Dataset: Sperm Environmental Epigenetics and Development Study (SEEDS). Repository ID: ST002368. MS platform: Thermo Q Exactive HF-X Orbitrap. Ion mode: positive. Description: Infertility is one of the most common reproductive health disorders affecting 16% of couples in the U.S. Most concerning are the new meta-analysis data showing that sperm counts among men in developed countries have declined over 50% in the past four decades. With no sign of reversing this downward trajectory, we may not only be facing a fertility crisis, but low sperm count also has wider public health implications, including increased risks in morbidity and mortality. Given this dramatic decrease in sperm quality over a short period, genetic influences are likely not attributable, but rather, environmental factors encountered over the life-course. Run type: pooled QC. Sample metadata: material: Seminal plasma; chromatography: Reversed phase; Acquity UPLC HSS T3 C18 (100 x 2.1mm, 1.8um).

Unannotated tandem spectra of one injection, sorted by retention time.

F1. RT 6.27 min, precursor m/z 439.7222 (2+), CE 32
70.0652 [9595] | 110.0717 [2184] | 127.0867 [1713] | 175.1194 [2705] | 217.1349 [2842] | 274.1872 [9990] | 367.6963 [10000] | 368.1960 [2416] | 490.2614 [2808] | 637.3307 [4163]

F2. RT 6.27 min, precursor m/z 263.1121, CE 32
70.0653 [889] | 116.0707 [10000] | 120.0809 [8794]

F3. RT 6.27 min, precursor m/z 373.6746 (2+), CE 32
86.0965 [10000] | 294.1068 [2749] | 308.1039 [2822] | 316.6192 [1251] | 317.1291 [1290] | 350.6473 [1656] | 373.6733 [4536] | 483.2170 [1409] | 611.2763 [2214] | 724.3602 [3826]

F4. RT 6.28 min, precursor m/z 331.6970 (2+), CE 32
110.0714 [3508] | 156.5919 [1904] | 175.1190 [6050] | 304.6812 [1880] | 312.1785 [10000] | 313.6860 [7178] | 314.1883 [2949] | 322.6916 [6870] | 323.1927 [2566] | 331.6970 [4521]

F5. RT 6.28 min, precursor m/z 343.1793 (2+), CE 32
84.0445 [6968] | 86.0965 [10000] | 110.0714 [2159] | 132.1016 [1418] | 159.0916 [1633] | 171.1126 [1433] | 197.1286 [2369] | 213.0966 [1614] | 243.1337 [1876] | 397.1845 [1312]

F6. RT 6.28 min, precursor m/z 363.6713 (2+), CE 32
86.0965 [10000] | 87.1002 [1888] | 171.1124 [866] | 298.1229 [640] | 370.1345 [557] | 499.1935 [936] | 555.2553 [732] | 611.2773 [674] | 612.2803 [2554] | 613.2775 [621]

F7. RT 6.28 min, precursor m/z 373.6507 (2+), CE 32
86.0964 [10000] | 294.1074 [2452] | 299.5903 [1255] | 308.1044 [2231] | 316.6199 [1470] | 317.1252 [1122] | 350.6518 [1526] | 483.2143 [1234] | 611.2637 [2167] | 724.3649 [3997]

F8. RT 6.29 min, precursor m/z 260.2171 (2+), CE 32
58.0654 [2300] | 84.0809 [2247] | 112.1122 [3052] | 214.1694 [1824] | 223.1755 [1069] | 242.1497 [1567] | 251.7039 [10000] | 252.2055 [2573] | 260.2189 [5923] | 391.2955 [2532]

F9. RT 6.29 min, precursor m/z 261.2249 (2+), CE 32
58.0654 [2075] | 84.0808 [2274] | 112.1122 [2727] | 215.1775 [916] | 224.1821 [964] | 252.2063 [1212] | 252.7116 [10000] | 253.2133 [2996] | 261.2249 [6235] | 393.3106 [2666]

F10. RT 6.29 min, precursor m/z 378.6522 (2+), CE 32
84.0448 [1652] | 86.0964 [10000] | 101.0709 [2448] | 226.0728 [1500] | 290.1005 [1373] | 299.1092 [2576] | 313.1059 [4087] | 313.5993 [1484] | 378.6560 [2671] | 467.1335 [1582]

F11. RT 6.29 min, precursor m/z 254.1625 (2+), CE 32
114.1027 [1233] | 158.1137 [1985] | 167.1177 [2644] | 180.1073 [1378] | 214.1577 [4038] | 223.1625 [3230] | 236.1521 [10000] | 236.6534 [2554] | 245.1570 [6074] | 245.6581 [1444]

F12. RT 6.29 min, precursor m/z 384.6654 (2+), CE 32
70.0649 [925] | 86.0968 [847] | 110.0709 [2739] | 130.0655 [1461] | 346.1385 [742] | 369.6586 [1144] | 384.6630 [10000] | 407.2028 [1018] | 716.3456 [1396] | 746.3340 [1367]

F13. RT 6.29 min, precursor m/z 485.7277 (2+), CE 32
84.0445 [7124] | 86.0964 [7046] | 110.0714 [10000] | 129.0657 [6714] | 225.0986 [3938] | 240.0979 [4426] | 285.1201 [5425] | 355.1237 [4270] | 372.1506 [6162] | 713.3524 [3062]

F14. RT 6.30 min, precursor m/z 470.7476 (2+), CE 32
84.0445 [4363] | 102.0552 [2001] | 110.0715 [10000] | 203.1028 [2452] | 297.1849 [1681] | 460.2824 [2025] | 470.7472 [2544] | 570.2203 [1670] | 571.2153 [1710] | 710.3962 [3525]

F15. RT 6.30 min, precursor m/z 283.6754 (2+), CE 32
60.0447 [10000] | 251.6722 [1343] | 265.6678 [2407] | 274.6724 [6050] | 275.1722 [1779] | 301.0587 [4128] | 434.2916 [1841] | 461.3021 [5913] | 462.2977 [2191] | 479.3128 [4426]

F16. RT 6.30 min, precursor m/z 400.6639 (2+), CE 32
62.7959 [1136] | 79.2015 [1268] | 84.0807 [1606] | 86.0965 [10000] | 110.0713 [4309] | 141.4612 [1187] | 216.4756 [1412] | 271.1032 [1647] | 282.3726 [1350] | 382.5226 [1407]

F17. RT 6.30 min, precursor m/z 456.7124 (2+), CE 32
70.0653 [10000] | 84.0448 [2520] | 84.0805 [2773] | 86.0963 [2061] | 110.0713 [4011] | 120.0810 [5405] | 129.1022 [2429] | 229.1552 [3164] | 536.2548 [1986] | 640.2794 [1760]

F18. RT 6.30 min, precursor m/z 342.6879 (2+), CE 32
70.0652 [2622] | 84.0444 [4390] | 86.0964 [6704] | 110.0714 [10000] | 112.0870 [2220] | 159.0918 [7603] | 213.0980 [7012] | 237.1345 [2423] | 312.1665 [2502] | 397.1826 [4949]

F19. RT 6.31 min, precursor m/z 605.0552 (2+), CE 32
86.0965 [10000] | 110.0716 [2128] | 129.1023 [1692] | 136.0758 [2095] | 187.1443 [3960] | 197.1291 [2351] | 215.1395 [2380] | 697.3432 [5762] | 697.6761 [5972] | 698.0088 [2866]

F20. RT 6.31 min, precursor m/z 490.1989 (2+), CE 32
70.0654 [2871] | 84.0445 [7266] | 84.0807 [4326] | 86.0967 [7100] | 110.0716 [10000] | 129.1022 [3525] | 133.0606 [2776] | 201.1231 [3899] | 361.6475 [2198] | 370.1629 [3730]

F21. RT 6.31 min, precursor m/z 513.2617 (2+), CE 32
72.0809 [917] | 110.0715 [10000] | 159.0927 [938] | 213.0982 [3613] | 475.7466 [1006] | 504.2554 [886] | 513.2622 [9468] | 714.3577 [1135] | 785.4297 [1094] | 813.4230 [1648]

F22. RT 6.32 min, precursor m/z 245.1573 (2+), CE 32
70.0653 [3584] | 120.0811 [2600] | 158.1139 [2615] | 180.1071 [2120] | 187.1147 [1544] | 214.1573 [3257] | 227.0853 [4863] | 236.1521 [10000] | 236.6537 [2111] | 245.1573 [3342]

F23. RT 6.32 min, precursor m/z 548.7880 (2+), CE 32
84.0448 [1689] | 84.0808 [2698] | 110.0712 [2856] | 129.1024 [2981] | 136.0752 [1875] | 147.0761 [1526] | 209.0922 [1587] | 539.7827 [10000] | 540.2830 [4729] | 548.7856 [5117]

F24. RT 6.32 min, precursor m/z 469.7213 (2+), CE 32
70.0654 [3977] | 84.0445 [5820] | 84.0809 [4841] | 101.0710 [1840] | 102.0553 [1853] | 110.0715 [8193] | 120.0809 [10000] | 129.1025 [5796] | 315.1982 [1641] | 570.2256 [1489]

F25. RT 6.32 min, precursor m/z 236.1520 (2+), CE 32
70.0650 [1578] | 73.0468 [1833] | 158.1138 [1637] | 180.1078 [1776] | 207.0693 [2736] | 214.1566 [2593] | 222.9744 [3172] | 223.0631 [10000] | 227.1474 [1620] | 236.1541 [8599]

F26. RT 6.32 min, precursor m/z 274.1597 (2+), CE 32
110.0708 [2180] | 121.0288 [1838] | 167.0347 [1677] | 233.1469 [5610] | 242.1525 [10000] | 242.6534 [2415] | 256.1495 [7822] | 256.6510 [1772] | 265.1553 [8921] | 265.6553 [2893]

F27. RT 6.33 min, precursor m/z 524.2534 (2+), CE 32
84.0449 [3705] | 84.0806 [2907] | 86.0963 [3514] | 110.0714 [10000] | 129.1018 [3042] | 136.0754 [1695] | 147.0764 [1268] | 156.0770 [1566] | 506.2755 [2066] | 518.2614 [1728]

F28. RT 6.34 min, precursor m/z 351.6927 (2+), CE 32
55.0544 [1176] | 72.0812 [5278] | 84.0445 [1896] | 86.0968 [5308] | 88.0393 [1353] | 110.0718 [10000] | 147.0786 [1160] | 201.1240 [3503] | 351.6960 [1398] | 452.2298 [1685]

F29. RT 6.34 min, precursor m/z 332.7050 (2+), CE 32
110.0717 [5176] | 155.1192 [2908] | 156.0774 [5259] | 183.1156 [3567] | 301.0863 [3281] | 314.6934 [3416] | 315.1957 [4187] | 319.0983 [8989] | 323.7019 [7012] | 332.7075 [10000]

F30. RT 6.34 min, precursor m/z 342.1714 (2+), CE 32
84.0446 [1731] | 86.0965 [8555] | 110.0715 [7837] | 156.0770 [8950] | 159.0928 [4004] | 201.1234 [10000] | 213.0980 [4092] | 312.1680 [1803] | 397.1839 [3521] | 455.2248 [3359]

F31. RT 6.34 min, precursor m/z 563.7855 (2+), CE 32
110.0714 [10000] | 159.0926 [865] | 203.1024 [753] | 213.0980 [3921] | 516.2408 [831] | 526.2695 [958] | 563.7853 [9575] | 815.4062 [1025] | 886.4818 [1021] | 914.4749 [1639]

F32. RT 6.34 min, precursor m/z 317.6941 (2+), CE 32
84.0809 [2424] | 110.0713 [10000] | 156.0765 [2810] | 266.1628 [3154] | 284.1716 [5308] | 290.6789 [2034] | 299.6832 [8682] | 300.1846 [3157] | 308.6886 [6733] | 309.1913 [1862]

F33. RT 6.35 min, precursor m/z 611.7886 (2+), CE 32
86.0965 [10000] | 101.0710 [3301] | 110.0715 [6260] | 129.1023 [2023] | 132.1021 [2341] | 201.1237 [5581] | 691.7108 [2266] | 692.0424 [1930] | 734.3975 [5259] | 734.7292 [4661]

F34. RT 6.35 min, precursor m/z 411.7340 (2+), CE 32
84.0447 [1792] | 84.0807 [2423] | 102.0550 [1857] | 110.0707 [2852] | 129.1026 [1941] | 195.0877 [2490] | 393.7226 [3413] | 402.7289 [10000] | 403.2307 [3743] | 470.2378 [3394]

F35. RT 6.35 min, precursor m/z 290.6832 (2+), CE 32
56.0497 [3447] | 74.0602 [10000] | 125.9359 [3816] | 218.8688 [5425] | 220.8829 [2400] | 281.6768 [2385] | 434.2890 [2576] | 461.3016 [5620] | 462.3069 [2377] | 479.3104 [7886]

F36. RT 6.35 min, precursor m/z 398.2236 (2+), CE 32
70.0653 [10000] | 126.0553 [814] | 181.1157 [2260] | 195.1131 [2595] | 213.1234 [3718] | 229.6405 [790] | 243.6392 [6587] | 244.1402 [1464] | 292.1656 [3484] | 389.2177 [4644]

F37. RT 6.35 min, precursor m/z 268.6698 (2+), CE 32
57.7942 [6080] | 79.5436 [5662] | 84.0811 [10000] | 136.0635 [6042] | 232.3931 [5768] | 302.7819 [7215] | 415.9095 [6139] | 461.3071 [7916] | 489.9512 [5717]

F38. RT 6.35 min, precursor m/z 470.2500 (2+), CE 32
86.0965 [1329] | 110.0715 [10000] | 164.1183 [796] | 201.1237 [892] | 209.1399 [1980] | 237.1343 [1102] | 357.6695 [945] | 415.1820 [822] | 462.2479 [897] | 577.2736 [897]

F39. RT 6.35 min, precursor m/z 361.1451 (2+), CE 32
70.0655 [4524] | 76.1316 [2795] | 84.0448 [2717] | 86.0961 [3940] | 110.0712 [10000] | 136.9515 [2634] | 330.3178 [2583]

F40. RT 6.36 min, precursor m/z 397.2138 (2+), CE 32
70.0654 [7671] | 86.0969 [5684] | 88.0392 [1897] | 110.0711 [10000] | 141.1023 [3298] | 201.1253 [5879] | 243.6394 [4041] | 282.1827 [1945] | 389.2184 [3186] | 565.3047 [2294]

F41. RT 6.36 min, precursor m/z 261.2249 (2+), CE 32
58.0655 [2014] | 84.0808 [2052] | 86.0966 [805] | 112.1122 [2537] | 215.1788 [992] | 252.2046 [990] | 252.7116 [10000] | 253.2133 [2051] | 261.2257 [6040] | 393.3111 [2395]

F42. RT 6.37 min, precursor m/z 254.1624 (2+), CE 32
58.8237 [4429] | 78.0817 [4268] | 101.9497 [4106] | 236.1521 [10000] | 245.1556 [7534] | 329.6510 [5762]

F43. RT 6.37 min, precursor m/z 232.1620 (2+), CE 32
55.0546 [3416] | 84.0809 [5972] | 167.1123 [3386] | 174.1201 [5508] | 188.1177 [9668] | 192.1572 [4434] | 201.1613 [4221] | 214.1518 [10000] | 223.1565 [8501] | 232.1589 [3984]

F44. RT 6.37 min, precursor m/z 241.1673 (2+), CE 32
84.0810 [2983] | 183.9114 [3218] | 188.1176 [7759] | 201.1619 [2888] | 214.1521 [3369] | 223.1569 [10000] | 223.6596 [2419] | 227.0220 [3345] | 229.0016 [2722] | 232.1608 [3179]

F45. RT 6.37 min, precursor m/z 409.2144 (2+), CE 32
70.0653 [10000] | 72.0812 [1989] | 98.0606 [2318] | 110.0716 [3347] | 126.0551 [3391] | 312.1657 [1781] | 360.6884 [4492] | 409.2150 [9946] | 526.2700 [2128] | 623.3119 [5029]

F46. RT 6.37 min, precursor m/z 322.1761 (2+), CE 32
110.0711 [9019] | 156.0770 [9438] | 202.1087 [1235] | 275.1253 [10000] | 293.1380 [2483] | 297.1857 [1722] | 304.1649 [2976] | 313.1714 [2096] | 315.1971 [3125] | 322.1724 [1355]

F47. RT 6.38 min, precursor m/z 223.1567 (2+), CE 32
207.0324 [711] | 209.0118 [280] | 225.0430 [10000] | 226.0433 [262] | 227.0219 [966]

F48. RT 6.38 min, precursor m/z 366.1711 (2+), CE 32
72.0806 [4543] | 84.0447 [6010] | 90.0550 [1912] | 110.0717 [10000] | 136.0758 [1504] | 138.0555 [2026] | 205.0825 [2319] | 301.1317 [2301] | 321.6511 [2125] | 428.1912 [1688]

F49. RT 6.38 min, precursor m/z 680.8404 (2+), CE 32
101.0714 [1243] | 110.0715 [10000] | 129.1025 [3879] | 136.0757 [2086] | 197.1299 [1301] | 201.1248 [2408] | 571.2845 [1183] | 674.3341 [1567] | 856.4166 [2252] | 856.9235 [1917]

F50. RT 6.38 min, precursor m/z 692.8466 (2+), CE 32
101.0711 [1776] | 110.0715 [10000] | 129.1024 [3601] | 201.1238 [7817] | 655.0287 [1928] | 682.7025 [2669] | 683.0353 [1804] | 686.0314 [4487] | 686.3618 [3932] | 686.6938 [2102]

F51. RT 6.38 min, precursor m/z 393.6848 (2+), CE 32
70.2737 [4010] | 81.8205 [4512] | 95.1183 [4172] | 110.0718 [10000] | 154.9839 [4409] | 201.3542 [4967] | 206.3871 [4776] | 310.5983 [4413] | 450.1010 [4479]

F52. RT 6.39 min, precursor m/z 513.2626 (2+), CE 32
84.0445 [10000] | 86.0965 [5850] | 101.0715 [2340] | 110.0715 [9229] | 129.1023 [3040] | 201.1234 [4807] | 507.2644 [3315] | 507.5959 [7231] | 507.9289 [4229] | 513.2693 [5371]

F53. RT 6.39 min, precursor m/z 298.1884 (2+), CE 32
87.0553 [4221] | 99.0076 [2344] | 210.1389 [3381] | 213.6597 [2571] | 218.6517 [3113] | 227.6569 [8994] | 236.6630 [2482] | 241.6548 [3154] | 300.0623 [10000] | 481.3258 [3687]

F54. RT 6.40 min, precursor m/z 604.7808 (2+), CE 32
110.0715 [5225] | 156.0770 [3669] | 187.1084 [875] | 298.1394 [1641] | 326.1334 [806] | 335.1689 [958] | 491.7543 [931] | 604.7836 [10000] | 669.3353 [1127] | 784.3610 [1119]

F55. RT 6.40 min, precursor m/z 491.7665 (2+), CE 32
84.0445 [9272] | 84.0810 [4199] | 86.0966 [10000] | 101.0711 [3696] | 110.0713 [7446] | 129.1016 [2773] | 201.1235 [5684] | 447.3064 [3801] | 482.7600 [5342] | 483.2591 [3369]

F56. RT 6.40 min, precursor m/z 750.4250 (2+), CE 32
129.1024 [4070] | 147.0766 [1212] | 196.1447 [1197] | 197.1276 [1039] | 214.1553 [1339] | 240.1345 [1057] | 741.4317 [1854] | 741.9158 [3301] | 742.3987 [1366] | 750.4183 [10000]

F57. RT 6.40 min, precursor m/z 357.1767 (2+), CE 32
86.0965 [3870] | 110.0714 [4333] | 156.0764 [1140] | 183.1130 [950] | 201.1235 [10000] | 225.0989 [1908] | 229.1189 [1368] | 285.1194 [2832] | 372.1523 [1787] | 485.2370 [2418]

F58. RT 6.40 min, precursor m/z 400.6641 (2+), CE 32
69.0700 [861] | 86.0965 [10000] | 110.0714 [3586] | 159.0922 [504] | 253.0928 [1415] | 340.1259 [426] | 368.1199 [950] | 400.6632 [584] | 483.1479 [832] | 687.2375 [1234]

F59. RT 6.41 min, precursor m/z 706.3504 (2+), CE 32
110.0716 [4288] | 120.0808 [2123] | 126.0553 [1058] | 129.1025 [4090] | 138.0547 [3046] | 166.0975 [967] | 661.3290 [1434] | 702.0917 [1594] | 702.3460 [1351] | 706.3441 [10000]

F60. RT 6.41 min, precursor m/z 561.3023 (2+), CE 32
84.0445 [6162] | 84.0808 [5342] | 86.0969 [5688] | 101.0708 [3359] | 110.0713 [10000] | 129.1024 [8501] | 435.3199 [3660] | 517.3237 [4075] | 561.3091 [9995] | 747.8701 [3369]
